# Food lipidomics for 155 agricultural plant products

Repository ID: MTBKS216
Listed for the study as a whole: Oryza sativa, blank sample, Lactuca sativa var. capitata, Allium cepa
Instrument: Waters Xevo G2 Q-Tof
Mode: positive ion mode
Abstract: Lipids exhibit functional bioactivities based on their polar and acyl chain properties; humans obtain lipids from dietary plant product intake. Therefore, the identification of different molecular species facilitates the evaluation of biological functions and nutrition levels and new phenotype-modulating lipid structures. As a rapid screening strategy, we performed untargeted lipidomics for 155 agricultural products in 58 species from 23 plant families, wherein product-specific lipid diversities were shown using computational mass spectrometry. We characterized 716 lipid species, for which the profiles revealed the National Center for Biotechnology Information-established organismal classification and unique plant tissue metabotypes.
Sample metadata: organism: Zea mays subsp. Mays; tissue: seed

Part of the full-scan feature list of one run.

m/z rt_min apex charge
336.2229 1.01 7.9e2 -
215.1661 1.01 7.5e2 -
139.0758 1.01 7.0e2 -
457.3691 1.01 6.6e2 1
258.1393 1.01 5.7e2 -
167.1054 1.01 1.4e3 -
239.1263 1.01 1.2e3 -
258.1239 1.01 1.1e3 -
300.1802 1.01 8.2e2 -
314.2381 1.01 7.7e2 -
336.2297 1.01 7.4e2 -
315.2517 1.01 7.2e2 -
391.2856 1.01 6.7e2 -
281.2503 1.01 5.7e2 -
255.1597 1.02 1.8e3 -
188.9597 1.02 1.7e3 -
237.1487 1.02 7.9e2 -
229.1076 1.02 6.6e2 -
234.1335 1.02 6.5e2 -
229.1425 1.02 1.5e3 -
267.1184 1.02 5.9e2 -
243.1588 1.02 5.8e2 -
225.1880 1.02 5.7e2 -
246.1696 1.02 9.8e2 -
269.1773 1.02 8.3e2 -
243.1238 1.02 6.8e2 -
351.1970 1.02 6.1e2 -
137.0988 1.02 6.0e2 -
302.2000 1.02 5.6e2 -
211.1654 1.02 5.5e2 -
253.1837 1.03 6.0e2 -
213.1142 1.03 1.5e3 -
253.1751 1.03 1.0e3 -
241.1433 1.03 9.0e2 -
211.0995 1.03 7.2e2 -
183.1375 1.03 6.5e2 -
125.0966 1.03 6.0e2 -
197.1168 1.04 1.0e3 -
271.1902 1.04 9.2e2 -
280.1600 1.04 7.4e2 -
